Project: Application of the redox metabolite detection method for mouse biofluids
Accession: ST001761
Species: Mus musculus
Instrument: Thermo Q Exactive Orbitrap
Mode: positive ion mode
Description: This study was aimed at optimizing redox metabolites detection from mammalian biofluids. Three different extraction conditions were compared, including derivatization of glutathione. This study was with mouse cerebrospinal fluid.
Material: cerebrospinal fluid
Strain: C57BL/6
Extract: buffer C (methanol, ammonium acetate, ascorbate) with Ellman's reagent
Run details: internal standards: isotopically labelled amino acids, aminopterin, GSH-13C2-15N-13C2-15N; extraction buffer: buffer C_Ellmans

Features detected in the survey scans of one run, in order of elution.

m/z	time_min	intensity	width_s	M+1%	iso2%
131.118	0.57	2.2e4	36	-	-
527.435	0.57	2.2e4	15	-	-
274.910	0.59	4.4e4	92	-	-
480.233	0.59	2.5e4	14	-	-
138.055	0.59	2.4e4	15	-	-
191.128	0.59	2.4e4	11	-	-
434.310	0.59	2.0e4	9	-	-
362.209	0.62	2.3e4	9	-	-
185.153	0.62	2.2e4	15	-	-
180.110	0.64	3.0e4	23	-	-
172.141	0.64	2.0e4	12	-	-
337.143	0.67	3.0e4	48	-	-
358.979	0.67	2.7e4	11	-	-
759.220	0.67	2.6e4	12	-	-
183.138	0.67	2.4e4	11	-	-
665.465	0.69	2.8e4	77	-	-
737.545	0.69	2.4e4	11	-	-
278.268	0.69	2.4e4	14	-	-
128.070	0.69	2.3e4	12	-	-
205.137	0.69	2.3e4	17	-	-
522.280	0.69	2.2e4	20	-	-
839.785	0.74	2.8e4	75	-	-
797.739	0.77	3.8e4	122	-	-
317.149	0.77	3.3e4	78	-	-
934.872	0.77	3.2e4	27	-	-
127.075	0.77	3.0e4	63	-	-
516.389	0.77	2.8e4	18	-	-
405.299	0.77	2.0e4	15	-	-
616.477	0.79	4.3e4	81	-	-
291.252	0.79	3.3e4	27	-	-
644.508	0.79	3.3e4	20	-	-
189.148	0.79	3.0e4	30	-	-
769.708	0.79	2.7e4	29	-	-
600.467	0.79	2.6e4	38	-	-
223.063	0.79	2.4e4	32	-	-
561.414	0.79	2.1e4	14	-	-
686.198	0.79	1.8e4	17	-	-
445.119	0.82	3.6e4	24	-	-
236.113	0.82	2.4e4	15	-	-
109.101	0.82	2.3e4	27	-	-
200.201	0.82	2.2e4	14	-	-
473.377	0.84	2.7e4	6	-	-
713.646	0.84	2.6e4	14	-	-
337.295	0.87	3.7e4	45	-	-
521.439	0.87	3.0e4	17	-	-
278.268	0.87	2.6e4	15	-	-
847.755	0.87	2.5e4	20	-	-
439.381	0.87	2.4e4	17	-	-
74.103	0.89	5.1e4	17	-	-
155.118	0.89	3.2e4	36	-	-
344.891	0.92	3.2e4	94	-	-
226.097	0.92	3.0e4	60	-	-
535.264	0.92	2.7e4	24	-	-
392.167	0.92	2.3e4	11	-	-
169.086	0.92	2.2e4	15	-	-
685.615	0.94	3.0e4	72	-	-
304.899	0.94	2.7e4	11	-	-
123.080	0.94	2.4e4	21	-	-
225.196	0.97	2.7e4	17	-	-
139.018	0.97	2.5e4	30	-	-
560.414	0.97	2.3e4	6	-	-
422.337	0.97	2.2e4	9	-	-
88.112	0.99	2.9e4	26	-	-
464.143	0.99	2.8e4	30	-	-
181.122	0.99	2.5e4	35	-	-
131.085	1.02	2.6e4	62	-	-
185.117	1.02	2.6e4	32	-	-
138.091	1.05	3.3e4	106	-	-
384.310	1.05	2.8e4	38	-	-
122.060	1.05	2.7e4	56	-	-
180.110	1.05	2.4e4	14	-	-
131.107	1.05	2.4e4	32	-	-
252.159	1.05	2.3e4	12	-	-
866.811	1.07	4.0e4	102	-	-
237.169	1.07	3.1e4	72	-	-
417.040	1.07	2.9e4	24	-	-
713.646	1.07	2.7e4	9	-	-
471.105	1.07	2.1e4	21	-	-
251.070	1.07	2.0e4	14	-	-
183.138	1.07	2.0e4	12	-	-
477.324	1.07	2.0e4	17	-	-
891.817	1.10	2.0e4	21	-	-
122.096	1.12	2.8e4	50	-	-
115.075	1.15	3.7e4	27	-	-
483.408	1.15	2.8e4	9	-	-
629.553	1.15	2.7e4	23	-	-
480.234	1.15	2.6e4	18	-	-
332.005	1.15	2.5e4	39	-	-
151.012	1.15	2.5e4	8	-	-
139.075	1.15	2.4e4	44	-	-
256.175	1.15	2.1e4	17	-	-
752.512	1.17	3.4e4	75	-	-
306.300	1.17	3.0e4	72	-	-
111.055	1.17	2.9e4	51	-	-
445.331	1.17	2.7e4	30	-	-
450.369	1.17	2.6e4	15	-	-
472.362	1.17	2.4e4	38	-	-
235.180	1.17	2.4e4	45	-	-
279.180	1.17	2.2e4	45	-	-
362.369	1.17	2.2e4	11	-	-
174.112	1.17	2.2e4	15	-	-
230.175	1.17	2.1e4	20	-	-
241.154	1.20	2.8e4	78	-	-
759.221	1.20	2.1e4	20	-	-
109.101	1.22	2.2e4	53	-	-
626.534	1.22	2.0e4	11	-	-
193.122	1.25	2.8e4	26	-	-
229.086	1.25	2.5e4	42	-	-
713.646	1.25	2.1e4	24	-	-
74.104	1.27	4.1e4	23	-	-
926.812	1.27	3.2e4	74	-	-
118.086	1.27	2.2e4	14	-	-
958.876	1.27	2.2e4	14	-	-
150.128	1.27	1.8e4	9	-	-
369.351	1.30	3.6e4	20	-	-
280.162	1.30	2.9e4	11	-	-
333.299	1.30	2.6e4	29	-	-
445.119	1.30	2.6e4	23	-	-
203.143	1.30	2.4e4	33	-	-
157.122	1.30	2.2e4	30	-	-
439.381	1.30	2.0e4	15	-	-
211.200	1.32	3.3e4	35	-	-
285.200	1.32	3.2e4	33	-	-
127.112	1.32	2.0e4	29	-	-
136.076	1.32	1.7e4	9	-	-
289.273	1.35	3.1e4	59	-	-
392.168	1.35	2.7e4	18	-	-
198.112	1.35	2.4e4	18	-	-
741.678	1.35	2.1e4	23	-	-
934.872	1.37	3.0e4	36	-	-
891.817	1.37	2.5e4	6	-	-
142.086	1.37	2.3e4	23	-	-
181.122	1.37	2.3e4	11	-	-
127.087	1.37	2.0e4	14	-	-
125.096	1.40	3.2e4	53	-	-
898.781	1.40	2.8e4	35	-	-
220.199	1.40	2.4e4	12	-	-
275.257	1.40	2.4e4	48	-	-
239.128	1.40	2.3e4	12	-	-
223.063	1.40	2.3e4	9	-	-
473.343	1.40	2.3e4	17	-	-
118.065	1.40	2.0e4	20	-	-
172.141	1.42	3.7e4	47	-	-
140.118	1.42	3.3e4	84	-	-
710.627	1.42	3.0e4	42	-	-
186.149	1.42	2.8e4	69	-	-
122.060	1.42	2.7e4	15	-	-
376.059	1.42	2.5e4	20	-	-
217.107	1.42	2.4e4	44	-	-
183.138	1.42	2.1e4	20	-	-
175.112	1.45	3.4e4	41	-	-
210.181	1.45	2.1e4	8	-	-
738.658	1.47	2.6e4	21	-	-
432.387	1.47	2.2e4	21	-	-
256.175	1.47	1.9e4	6	-	-
185.153	1.50	2.7e4	39	-	-
404.235	1.50	2.3e4	42	-	-
128.070	1.50	2.0e4	12	-	-
125.107	1.50	1.9e4	14	-	-
91.054	1.52	2.3e4	24	-	-
116.016	1.52	1.7e4	15	-	-
657.584	1.55	3.1e4	84	-	-
278.247	1.55	2.9e4	15	-	-
74.103	1.55	2.8e4	18	-	-
464.144	1.55	2.2e4	15	-	-
120.044	1.55	2.0e4	12	-	-
759.220	1.55	1.9e4	9	-	-
296.243	1.57	2.6e4	23	-	-
172.112	1.57	1.8e4	12	-	-
278.268	1.60	2.9e4	14	-	-
333.299	1.60	2.7e4	23	-	-
196.126	1.60	2.7e4	47	-	-
158.165	1.60	2.4e4	14	-	-
392.167	1.60	2.2e4	14	-	-
305.171	1.60	2.1e4	14	-	-
164.067	1.62	2.8e4	75	-	-
138.055	1.62	2.5e4	11	-	-
277.237	1.62	2.4e4	30	-	-
471.104	1.62	2.0e4	12	-	-
139.018	1.65	3.1e4	35	-	-
185.117	1.65	2.7e4	18	-	-
115.075	1.65	2.6e4	18	-	-
158.190	1.65	2.6e4	17	-	-
769.708	1.65	2.6e4	27	-	-
181.122	1.67	2.8e4	15	-	-
392.373	1.67	2.6e4	32	-	-
74.060	1.67	2.4e4	14	-	-
179.997	1.67	1.9e4	14	-	-
170.117	1.72	1.7e4	12	-	-
236.113	1.75	2.4e4	18	-	-
811.755	1.77	4.1e4	104	-	-
317.149	1.77	3.6e4	23	-	-
75.103	1.77	3.5e4	33	-	-
337.143	1.77	2.9e4	20	-	-
200.201	1.77	2.2e4	11	-	-
480.233	1.77	2.1e4	12	-	-
339.311	1.80	8.1e4	81	-	-
702.211	1.80	6.8e4	10	46	-
74.113	1.80	5.1e4	56	-	-
186.196	1.80	2.6e4	14	-	-
